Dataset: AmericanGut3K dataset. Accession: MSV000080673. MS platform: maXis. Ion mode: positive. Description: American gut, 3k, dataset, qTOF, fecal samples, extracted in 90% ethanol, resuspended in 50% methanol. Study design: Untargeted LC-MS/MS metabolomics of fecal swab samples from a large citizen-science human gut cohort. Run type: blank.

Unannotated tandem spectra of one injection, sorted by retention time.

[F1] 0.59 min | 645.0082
MZ: 487.329; 565.754; 567.015; 567.088; 571.669; 586.673; 598.971; 603.035; 629.160; 645.006
norm. int.: 42; 51; 55; 67; 55; 39; 59; 53; 48; 100

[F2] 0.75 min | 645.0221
MZ: 207.057; 236.887; 320.835; 398.402; 452.830; 456.153; 576.165; 577.668; 604.030; 645.029
norm. int.: 32; 32; 43; 48; 63; 32; 47; 44; 47; 100

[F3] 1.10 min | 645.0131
MZ: 305.036; 344.913; 423.303; 424.801; 430.400; 454.228; 467.412; 513.964; 582.641; 596.795
norm. int.: 62; 54; 74; 56; 95; 54; 100; 62; 92; 56

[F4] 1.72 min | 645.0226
MZ: 81.030; 146.961; 242.071; 252.791; 276.985; 432.893; 489.701; 531.996; 603.039; 645.015
norm. int.: 100; 77; 87; 51; 44; 59; 44; 56; 90; 51

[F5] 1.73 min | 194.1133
MZ: 132.967; 135.042; 136.933; 137.964; 151.961; 165.030; 178.916; 194.117
norm. int.: 12; 16; 7; 10; 8; 6; 5; 100

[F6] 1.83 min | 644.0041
MZ: 249.887; 267.983; 419.071; 426.833; 475.918; 530.000; 564.353; 596.373; 626.201; 644.009
norm. int.: 8; 13; 11; 10; 7; 10; 12; 6; 6; 100

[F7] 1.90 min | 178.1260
MZ: 91.055; 98.976; 119.048; 131.003; 150.010; 172.950
norm. int.: 21; 26; 100; 49; 26; 21

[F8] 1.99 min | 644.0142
MZ: 326.281; 390.719; 426.264; 454.400; 549.830; 588.659; 622.812; 641.013; 641.507; 644.014
norm. int.: 8; 11; 11; 8; 13; 8; 8; 8; 9; 100

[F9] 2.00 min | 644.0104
MZ: 243.029; 276.962; 330.274; 490.822; 556.742; 564.151; 574.130; 575.436; 641.024; 644.013
norm. int.: 8; 8; 10; 8; 10; 10; 12; 8; 11; 100

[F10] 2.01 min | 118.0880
MZ: 87.504; 94.944; 107.818; 118.086
norm. int.: 7; 6; 7; 100

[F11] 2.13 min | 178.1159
MZ: 91.053; 117.934; 119.050; 130.998; 136.930; 137.959; 149.016; 154.942; 155.971; 161.118
norm. int.: 21; 20; 100; 26; 50; 18; 15; 15; 16; 20

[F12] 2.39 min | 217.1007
MZ: 111.043; 174.186; 199.035; 213.963; 217.102
norm. int.: 9; 10; 11; 11; 100

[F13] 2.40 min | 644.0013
MZ: 211.006; 251.083; 368.831; 452.952; 462.993; 491.731; 520.220; 609.998; 640.990; 644.010
norm. int.: 9; 11; 7; 10; 8; 9; 8; 12; 18; 100

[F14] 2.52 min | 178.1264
MZ: 91.055; 98.976; 119.050; 126.998; 135.922; 154.970; 168.926
norm. int.: 29; 27; 100; 23; 46; 19; 19

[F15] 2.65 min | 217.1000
MZ: 97.982; 140.997; 158.917; 173.986; 213.953
norm. int.: 82; 79; 100; 65; 62

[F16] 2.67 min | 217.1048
MZ: 124.077; 133.929; 134.939; 137.967; 140.982; 143.010; 151.936; 176.932; 186.026; 217.105
norm. int.: 12; 5; 6; 8; 7; 6; 6; 6; 6; 100

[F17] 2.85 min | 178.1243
MZ: 87.945; 91.056; 117.069; 119.049; 130.999; 136.934; 149.012; 153.937; 157.017; 178.121
norm. int.: 11; 6; 8; 8; 21; 12; 5; 5; 9; 100

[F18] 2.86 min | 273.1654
MZ: 128.865; 147.066; 183.063; 185.015; 201.992; 215.043; 249.097; 254.967; 257.098; 273.165
norm. int.: 13; 7; 6; 8; 6; 7; 7; 7; 5; 100

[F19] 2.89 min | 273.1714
MZ: 162.983; 179.031; 183.106; 196.138; 253.973; 273.169
norm. int.: 12; 11; 5; 8; 10; 100

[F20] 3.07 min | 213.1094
MZ: 125.986; 131.921; 151.098; 155.974; 170.918; 171.001; 172.069; 172.955; 196.849; 213.109
norm. int.: 12; 10; 5; 6; 6; 4; 7; 6; 4; 100

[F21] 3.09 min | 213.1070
MZ: 125.988; 126.158; 133.962; 149.128; 162.007; 170.970; 174.919; 190.965; 195.117; 213.110
norm. int.: 9; 8; 8; 6; 6; 11; 6; 9; 6; 100

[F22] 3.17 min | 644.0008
MZ: 80.945; 251.080; 313.005; 496.951; 515.056; 518.448; 557.005; 617.916; 640.995; 641.321
norm. int.: 36; 22; 42; 29; 23; 24; 24; 23; 100; 32

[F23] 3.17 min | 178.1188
MZ: 91.054; 118.920; 119.049; 130.997; 134.962; 148.102; 154.943; 172.951; 178.120
norm. int.: 8; 5; 14; 5; 7; 4; 9; 9; 100

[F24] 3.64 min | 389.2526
MZ: 234.180; 264.990; 280.865; 300.882; 326.775; 331.955; 332.325; 351.199; 387.243; 389.251
norm. int.: 7; 6; 6; 6; 5; 6; 7; 6; 10; 100

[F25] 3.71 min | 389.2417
MZ: 115.962; 219.134; 279.974; 318.856; 340.822; 341.343; 343.667; 354.974; 355.225; 387.241
norm. int.: 42; 38; 40; 49; 41; 53; 48; 38; 59; 100

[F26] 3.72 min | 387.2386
MZ: 205.193; 225.142; 275.177; 293.079; 300.279; 308.192; 353.073; 385.178; 385.338; 387.237
norm. int.: 14; 15; 15; 13; 15; 14; 23; 15; 18; 100

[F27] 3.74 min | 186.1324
MZ: 99.059; 103.055; 127.093; 143.087; 145.105; 163.115; 164.115; 181.121; 181.952; 186.132
norm. int.: 7; 8; 17; 8; 22; 100; 10; 12; 10; 26

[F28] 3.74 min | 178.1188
MZ: 119.049; 136.928
norm. int.: 100; 16

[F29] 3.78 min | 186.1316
MZ: 124.951; 127.092; 128.955; 145.104; 146.109; 163.114; 163.940; 164.182; 167.073; 181.120
norm. int.: 7; 26; 17; 57; 11; 100; 14; 11; 10; 7

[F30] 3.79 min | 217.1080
MZ: 151.926; 161.094; 187.118; 191.041; 192.966; 212.952
norm. int.: 67; 93; 77; 100; 67; 80

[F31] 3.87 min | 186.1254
MZ: 75.023; 127.096; 142.962; 145.103; 145.929; 150.066; 163.115; 164.117; 164.160; 181.125
norm. int.: 26; 20; 11; 47; 10; 9; 100; 17; 10; 13

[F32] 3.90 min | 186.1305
MZ: 79.016; 126.954; 127.091; 143.088; 144.989; 145.103; 163.115; 164.114; 181.121; 186.130
norm. int.: 8; 6; 32; 7; 7; 40; 100; 6; 8; 27

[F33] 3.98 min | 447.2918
MZ: 173.130; 175.030; 223.024; 245.109; 360.430; 361.171; 391.317; 400.023; 415.480; 447.296
norm. int.: 11; 9; 9; 9; 11; 10; 10; 11; 12; 100

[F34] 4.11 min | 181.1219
MZ: 91.053; 92.074; 93.069; 125.976; 134.066; 135.118; 141.956; 157.969; 160.070; 181.124
norm. int.: 9; 10; 5; 14; 6; 12; 7; 7; 5; 100

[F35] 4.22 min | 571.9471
MZ: 80.053; 89.058; 102.066; 124.084; 133.085; 146.094; 155.101; 177.113; 199.125; 221.140
norm. int.: 25; 100; 40; 31; 98; 41; 26; 54; 49; 49

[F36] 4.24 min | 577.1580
MZ: 80.054; 89.058; 102.066; 124.082; 133.085; 155.100; 177.111; 199.123; 221.142; 265.143
norm. int.: 37; 28; 31; 40; 100; 20; 42; 19; 18; 19

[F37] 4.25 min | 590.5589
MZ: 89.058; 102.066; 117.089; 124.083; 133.085; 166.092; 168.109; 177.112; 188.104; 221.142
norm. int.: 100; 38; 26; 24; 82; 36; 31; 39; 29; 28

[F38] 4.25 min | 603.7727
MZ: 80.052; 89.058; 102.068; 124.080; 133.085; 155.097; 177.110; 199.128; 221.137; 243.145
norm. int.: 24; 68; 32; 46; 100; 22; 77; 23; 19; 19

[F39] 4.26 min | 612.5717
MZ: 89.058; 124.080; 133.084; 166.091; 175.097; 177.114; 188.104; 199.127; 210.121; 221.141
norm. int.: 51; 42; 100; 23; 20; 32; 40; 29; 34; 39

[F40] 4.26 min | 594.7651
MZ: 89.058; 102.069; 124.079; 133.086; 146.093; 155.094; 168.107; 177.111; 178.119; 243.153
norm. int.: 100; 37; 39; 75; 37; 23; 27; 100; 25; 40

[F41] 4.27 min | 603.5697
MZ: 80.053; 89.058; 102.064; 124.083; 133.087; 146.094; 177.110; 190.121; 199.128; 221.140
norm. int.: 36; 80; 22; 42; 100; 34; 54; 25; 29; 34

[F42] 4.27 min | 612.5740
MZ: 80.054; 89.059; 102.066; 124.081; 133.085; 146.083; 168.105; 177.112; 199.124; 221.140
norm. int.: 19; 100; 39; 36; 75; 17; 13; 42; 16; 16

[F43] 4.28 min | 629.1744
MZ: 80.053; 89.058; 102.067; 124.081; 133.086; 146.094; 155.100; 177.112; 199.125; 221.139
norm. int.: 25; 66; 33; 44; 100; 24; 18; 92; 27; 43

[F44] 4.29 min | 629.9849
MZ: 80.053; 87.042; 89.058; 102.066; 124.080; 133.085; 146.094; 168.107; 177.111; 265.166
norm. int.: 18; 18; 79; 29; 26; 100; 20; 21; 58; 16

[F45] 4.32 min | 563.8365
MZ: 80.054; 89.058; 102.068; 124.078; 133.087; 146.095; 166.089; 177.111; 199.128; 221.143
norm. int.: 34; 62; 42; 49; 100; 30; 39; 62; 28; 28

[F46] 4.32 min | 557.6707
MZ: 89.059; 102.068; 124.080; 133.085; 146.095; 155.099; 166.090; 177.111; 188.109; 221.138
norm. int.: 100; 27; 50; 87; 64; 22; 26; 65; 17; 19

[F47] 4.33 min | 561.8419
MZ: 80.053; 89.058; 102.066; 124.080; 133.084; 175.094; 177.112; 188.100; 265.158; 353.217
norm. int.: 16; 63; 22; 53; 100; 14; 81; 24; 15; 18

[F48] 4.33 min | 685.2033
MZ: 89.058; 102.066; 124.080; 133.085; 146.095; 177.114; 199.122; 221.137; 265.171; 309.168
norm. int.: 67; 27; 34; 62; 26; 100; 20; 36; 16; 16

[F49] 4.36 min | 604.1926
MZ: 80.052; 87.042; 89.058; 102.067; 124.080; 133.085; 146.093; 168.109; 177.116; 221.140
norm. int.: 24; 25; 88; 57; 46; 100; 36; 53; 51; 37

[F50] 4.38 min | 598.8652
MZ: 80.053; 87.043; 89.059; 102.066; 124.080; 133.085; 146.092; 155.098; 177.110; 199.127
norm. int.: 30; 43; 87; 36; 36; 100; 32; 47; 73; 28

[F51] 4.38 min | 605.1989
MZ: 87.043; 89.057; 102.066; 124.082; 133.086; 144.076; 146.094; 155.098; 177.112; 221.139
norm. int.: 24; 100; 34; 35; 88; 29; 45; 23; 39; 26

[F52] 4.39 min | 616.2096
MZ: 80.053; 89.058; 102.066; 133.084; 146.094; 155.104; 177.112; 221.136; 245.939; 287.946
norm. int.: 33; 79; 29; 100; 33; 18; 54; 31; 16; 15

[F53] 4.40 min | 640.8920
MZ: 80.053; 87.043; 89.058; 102.066; 124.081; 133.085; 144.077; 146.093; 177.111; 199.124
norm. int.: 17; 27; 43; 30; 24; 100; 15; 24; 54; 16

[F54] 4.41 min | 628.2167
MZ: 87.043; 89.058; 102.067; 124.080; 133.086; 146.094; 177.110; 221.136; 265.163; 347.699
norm. int.: 24; 100; 55; 47; 48; 26; 99; 20; 28; 20

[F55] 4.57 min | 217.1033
MZ: 130.969; 174.951; 190.010; 205.098; 212.989; 215.097; 217.104
norm. int.: 10; 8; 8; 6; 7; 10; 100

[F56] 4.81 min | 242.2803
MZ: 81.069; 113.977; 133.104; 142.155; 156.945; 179.009; 242.284
norm. int.: 11; 5; 9; 7; 11; 9; 100

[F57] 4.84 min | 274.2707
MZ: 96.886; 159.106; 212.197; 225.048; 231.958; 252.084; 254.146; 272.267; 274.274
norm. int.: 10; 9; 9; 14; 6; 11; 7; 8; 100

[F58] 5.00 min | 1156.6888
MZ: 425.245; 426.243; 443.252; 488.275; 538.321; 555.362; 670.411; 945.519; 946.538; 1156.689
norm. int.: 27; 17; 25; 15; 17; 13; 14; 33; 15; 100

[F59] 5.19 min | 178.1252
MZ: 75.076; 119.048; 138.082; 171.114; 172.809; 178.124
norm. int.: 10; 58; 7; 5; 9; 100

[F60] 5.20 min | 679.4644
MZ: 118.087; 149.018; 336.861; 355.136; 405.246; 497.050; 572.044; 619.634; 677.500; 679.457
norm. int.: 9; 8; 10; 9; 9; 9; 10; 10; 10; 100
